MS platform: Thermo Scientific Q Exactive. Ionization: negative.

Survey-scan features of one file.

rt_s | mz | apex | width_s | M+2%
572 | 96.939 | 3.9e5 | 6 | -
574 | 97.000 | 3.7e5 | 2 | -
575 | 96.960 | 1.5e6 | 8 | -
575 | 196.895 | 1.2e6 | 19 | -
575 | 174.947 | 5.7e5 | 56 | -
575 | 216.928 | 4.3e5 | 33 | -
576 | 194.946 | 1.9e6 | 23 | -
576 | 178.973 | 6.9e5 | 56 | -
577 | 96.970 | 2.6e7 | 30 | 1
577 | 78.959 | 8.8e6 | 30 | -
577 | 176.936 | 9.5e5 | 22 | -
578 | 371.538 | 5.5e5 | 6 | -
579 | 96.939 | 3.8e5 | 4 | -
580 | 579.027 | 2.6e6 | 5 | 5
580 | 402.995 | 4.7e5 | 7 | -
581 | 289.010 | 6.2e5 | 5 | -
587 | 426.022 | 4.8e5 | 13 | -
587 | 505.988 | 2.9e6 | 12 | 3
588 | 126.905 | 7.0e5 | 78 | -
609 | 280.036 | 3.7e5 | 23 | -
611 | 242.080 | 4.6e6 | 27 | -
612 | 168.043 | 3.1e6 | 26 | 1
616 | 131.083 | 1.1e6 | 39 | -
621 | 173.104 | 5.4e5 | 34 | -
634 | 305.069 | 5.8e5 | 12 | -
636 | 611.145 | 1.1e6 | 11 | 7
636 | 742.068 | 3.9e5 | 10 | -
650 | 119.035 | 5.8e6 | 3 | -
650 | 75.009 | 4.0e6 | 3 | -
650 | 89.024 | 3.3e6 | 3 | -
650 | 98.025 | 6.3e5 | 3 | -
650 | 103.040 | 4.9e5 | 3 | -
650 | 116.035 | 4.4e5 | 3 | -
650 | 111.020 | 3.8e5 | 3 | -
677 | 145.098 | 2.9e6 | 34 | -
772 | 147.030 | 6.5e5 | 21 | -
775 | 133.014 | 3.7e5 | 17 | -
777 | 88.988 | 4.4e5 | 19 | -
779 | 96.960 | 6.5e5 | 11 | -
781 | 194.906 | 1.5e6 | 11 | -
